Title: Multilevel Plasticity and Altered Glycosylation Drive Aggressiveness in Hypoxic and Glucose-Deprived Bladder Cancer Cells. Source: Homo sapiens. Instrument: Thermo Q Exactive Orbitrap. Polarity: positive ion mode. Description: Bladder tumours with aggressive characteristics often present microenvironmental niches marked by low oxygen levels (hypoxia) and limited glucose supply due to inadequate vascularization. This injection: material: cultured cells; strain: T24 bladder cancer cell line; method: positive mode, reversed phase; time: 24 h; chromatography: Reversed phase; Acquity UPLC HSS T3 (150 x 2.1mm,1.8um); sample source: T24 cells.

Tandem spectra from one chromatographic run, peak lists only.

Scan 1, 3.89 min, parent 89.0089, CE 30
  72.0452 100.00
  72.9378 3.56
  87.0047 2.70

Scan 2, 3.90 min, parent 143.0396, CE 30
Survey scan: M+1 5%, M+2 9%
  120.0239 100.00
  102.0136 64.01
  60.9873 61.28
  84.9604 27.86
  78.9979 18.01
  79.0185 4.09
  97.0083 4.06
  72.9379 1.42
  70.0136 1.40
  83.0864 1.20
  60.0451 1.14
  56.9657 1.14
  61.0084 1.13

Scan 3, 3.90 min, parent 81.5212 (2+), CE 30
  56.9657 100.00
  79.0550 50.20
  65.9944 45.83
  63.0074 21.59
  67.5108 10.20
  58.5055 6.00
  71.0299 5.96
  64.0153 5.25
  150.8796 5.18
  67.8012 4.39
  85.9562 4.33
  58.5726 4.14
  93.6318 4.11
  62.0799 3.74
  53.0392 3.68
  73.8040 3.68

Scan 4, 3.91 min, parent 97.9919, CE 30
  87.0047 100.00
  77.9995 27.64
  56.9657 27.54
  72.9379 23.58
  74.9984 8.51
  71.9411 5.37
  86.0071 4.84
  56.9430 3.67
  96.0099 2.32
  65.9932 2.21
  90.9485 1.67
  77.0016 1.01

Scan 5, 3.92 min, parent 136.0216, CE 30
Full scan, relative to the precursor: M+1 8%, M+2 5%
  136.0217 100.00
  109.0112 1.83

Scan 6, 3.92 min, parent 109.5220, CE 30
  87.0047 100.00
  77.9995 26.59
  72.9379 5.73
  86.0072 4.94
  96.0099 4.05
  74.9983 3.44
  71.9409 1.86
  65.9932 1.40
  67.0550 1.30
  77.0020 1.30
  86.9835 1.11

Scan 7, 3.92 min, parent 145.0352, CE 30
  122.0195 100.00
  103.9562 55.57
  121.9666 54.79
  62.9298 32.84
  104.0091 25.10
  60.9874 20.03
  84.9603 10.44
  78.9977 4.97
  120.0235 4.44
  131.9610 3.01

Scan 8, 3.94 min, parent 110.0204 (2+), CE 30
  87.0047 100.00
  113.9641 70.61
  77.9995 20.53
  131.9744 13.92
  86.5063 8.69
  112.9672 8.12
  72.9379 5.65
  87.5064 5.59
  77.5010 3.72
  96.0099 3.15
  98.5125 2.76
  114.9656 2.01
  74.9983 1.45
  71.9409 1.35
  78.5005 1.16

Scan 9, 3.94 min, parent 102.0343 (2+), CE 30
  56.9657 100.00
  79.0186 38.60
  60.9874 19.43
  74.0972 18.62
  70.0134 17.32
  67.5107 12.19
  58.5055 9.42
  78.9979 8.71
  88.0239 8.47
  58.0660 6.51
  97.0083 5.44
  76.5160 4.80
  74.0608 4.01
  61.0081 2.97
  72.0814 2.96
  60.0454 1.64
  70.5151 1.12
  59.0500 1.10
  120.0239 1.07

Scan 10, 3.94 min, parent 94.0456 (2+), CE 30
  71.0299 100.00
  62.0246 13.55
  71.5303 12.82
  80.0351 10.77
  59.5219 9.53
  82.0145 5.97
  72.0286 5.14
  100.0248 4.08
  82.5377 3.77
  50.5166 2.88
  58.9986 2.20
  68.5272 1.95
  80.5356 1.77
  60.0222 1.33
  72.0321 1.20

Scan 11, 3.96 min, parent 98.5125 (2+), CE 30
  113.9641 100.00
  87.0047 86.28
  72.9379 20.86
  56.9657 16.89
  81.0706 15.43
  77.9996 14.65
  131.9745 14.23
  112.9673 9.64
  74.9983 8.47
  79.0550 7.57
  86.5063 6.50
  108.9588 6.37
  87.5060 4.61
  71.9411 4.31
  96.0098 2.41
  90.9485 1.47
  164.9886 1.44
  55.9355 1.20
  55.0550 1.13
  65.9933 1.03

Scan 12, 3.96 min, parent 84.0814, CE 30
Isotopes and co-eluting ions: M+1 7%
  72.0287 100.00
  71.9526 63.87
  56.9657 61.38
  84.0819 55.66
  81.0344 43.70

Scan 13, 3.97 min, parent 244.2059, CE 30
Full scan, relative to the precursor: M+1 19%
  244.2062 100.00
  180.9600 7.14
  84.9603 3.58
  164.9995 3.14
  162.9500 2.11
  152.1256 1.65
  66.9654 1.48

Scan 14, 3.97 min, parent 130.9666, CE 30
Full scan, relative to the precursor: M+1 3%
  87.0047 100.00
  113.9641 60.35
  72.9379 24.82
  77.9995 22.75
  89.9405 6.99
  71.9411 6.59
  112.9672 5.75
  88.0047 4.68
  71.9301 4.51
  96.0098 3.81
  88.0764 2.13
  130.9668 2.02
  88.0238 1.25
  114.9654 1.18
  97.0090 1.07

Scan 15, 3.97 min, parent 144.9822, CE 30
  122.0195 100.00
  121.9665 60.40
  84.9603 58.40
  103.9560 49.29
  62.9299 36.28
  60.9873 29.35
  104.0092 25.39
  120.0238 11.61
  78.9977 10.52
  121.0273 4.64
  79.1074 2.87
  97.0082 2.84

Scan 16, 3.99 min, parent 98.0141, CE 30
  87.0047 100.00
  77.9995 25.98
  56.9657 24.32
  72.9379 22.61
  74.9982 10.51
  71.9409 5.26
  86.0071 3.56
  96.0101 2.20
  56.9431 2.16
  68.9943 1.09
  84.0036 1.09

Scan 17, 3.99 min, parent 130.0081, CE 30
  87.0047 100.00
  113.9641 45.97
  77.9995 23.89
  112.9671 11.13
  97.0081 5.92
  78.9977 5.62
  88.0764 5.10
  86.0070 5.00
  96.0099 4.73
  111.9685 3.32
  72.9379 3.04
  71.9411 3.02
  70.9426 2.91
  89.9403 2.82
  88.9532 2.65
  74.0972 2.34
  57.0707 2.22
  60.9873 2.15
  120.0238 1.99
  71.9300 1.97
  88.9328 1.82
  74.9984 1.53

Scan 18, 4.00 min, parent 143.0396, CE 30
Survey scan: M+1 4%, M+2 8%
  120.0238 100.00
  102.0135 61.52
  60.9873 56.40
  84.9604 19.64
  78.9978 16.56
  97.0083 4.56
  70.0133 4.21
  79.0185 2.52
  60.0454 1.40
  56.9657 1.28

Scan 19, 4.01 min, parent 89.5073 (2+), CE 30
  72.0452 100.00
  113.9641 9.48
  72.0815 4.61
  72.9378 4.26
  73.0485 4.05
  56.9657 4.03
  87.0048 3.23
  131.9746 1.20
  74.9981 1.18
  112.9669 1.02

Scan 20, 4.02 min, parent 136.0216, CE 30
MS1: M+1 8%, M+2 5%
  136.0217 100.00
  109.0111 1.98

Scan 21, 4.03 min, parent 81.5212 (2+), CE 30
  56.9657 100.00
  79.0550 69.14
  65.9944 68.12
  71.0300 14.97
  63.0074 12.55
  76.5157 8.95
  67.5108 7.12
  142.6433 7.05
  113.5745 6.49
  156.8593 6.44
  138.1078 6.12
  130.6191 5.82
  121.0657 5.80
  102.0748 5.51
  50.6762 5.48
  53.0396 5.20

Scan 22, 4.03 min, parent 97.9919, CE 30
  87.0047 100.00
  56.9657 28.15
  77.9995 27.61
  72.9379 26.98
  74.9983 10.07
  71.9410 7.89
  86.0072 5.15
  96.0101 4.79
  56.9430 3.52
  65.9930 2.16
  90.9485 1.90
  71.9299 1.66

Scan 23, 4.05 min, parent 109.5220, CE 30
  87.0047 100.00
  77.9995 23.58
  72.9379 4.82
  86.0071 3.88
  96.0099 3.82
  74.9984 2.96
  71.9410 1.64
  65.9932 1.26
  77.0018 1.19

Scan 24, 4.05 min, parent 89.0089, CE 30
  72.0452 100.00
  72.9380 3.05
  87.0047 3.04

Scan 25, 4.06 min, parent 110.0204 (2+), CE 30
  87.0047 100.00
  113.9641 76.27
  77.9995 24.76
  131.9744 15.88
  112.9671 9.14
  86.5063 8.73
  72.9379 6.14
  87.5063 5.69
  96.0098 4.61
  74.9983 2.88
  77.5011 2.45
  98.5125 2.42
  114.9671 2.31
  78.5010 1.37
  89.5074 1.31
  71.9409 1.26

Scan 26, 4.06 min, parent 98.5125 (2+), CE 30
  113.9641 100.00
  87.0047 81.10
  77.9994 21.57
  56.9657 21.56
  81.0706 20.51
  72.9379 19.40
  131.9744 17.88
  112.9672 13.90
  86.5064 11.02
  74.9985 8.02
  108.9587 6.84
  79.0550 6.63
  87.5062 6.50
  71.9410 2.26
  56.9430 2.19
  77.5010 1.76
  164.9638 1.61
  55.0551 1.49
  114.9664 1.43
  71.9298 1.25
  164.9380 1.24
  164.9859 1.23

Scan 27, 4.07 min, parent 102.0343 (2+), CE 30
  56.9657 100.00
  79.0186 38.72
  74.0972 20.74
  70.0134 20.58
  60.9874 20.40
  67.5107 14.39
  58.5055 10.74
  78.9978 9.95
  88.0238 6.80
  58.0660 6.17
  72.0816 3.65
  61.0081 3.63
  76.5158 3.54
  74.0608 3.16
  97.0083 3.08
  79.5203 1.22
  120.0239 1.17
  164.9956 1.07
  74.9761 1.05

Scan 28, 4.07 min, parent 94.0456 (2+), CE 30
  71.0299 100.00
  71.5303 13.50
  62.0247 12.27
  80.0351 9.07
  59.5220 8.21
  100.0250 5.87
  82.0145 5.23
  72.0287 4.84
  82.5379 2.94
  58.9987 2.15
  68.5272 1.92
  50.5167 1.68
  62.5252 1.59
  80.5358 1.33

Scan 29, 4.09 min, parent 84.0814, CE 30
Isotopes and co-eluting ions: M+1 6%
  72.0286 100.00
  71.9526 57.52
  53.0030 38.06
  58.4552 37.72
  53.5157 34.81
  74.5131 34.30
  52.2918 34.11
  59.1013 32.79
  71.6127 31.47

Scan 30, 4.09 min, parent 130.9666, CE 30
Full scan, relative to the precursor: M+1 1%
  87.0047 100.00
  113.9641 64.01
  72.9379 28.42
  77.9995 22.18
  112.9674 8.33
  89.9404 7.43
  71.9410 7.19
  88.0050 5.16
  71.9302 4.72
  97.0094 3.08
  96.0099 2.96
  88.0764 2.42
  130.9663 2.26
  74.0972 1.27
  57.0708 1.08
  78.9978 1.06
  90.9041 1.02
  107.9511 1.01
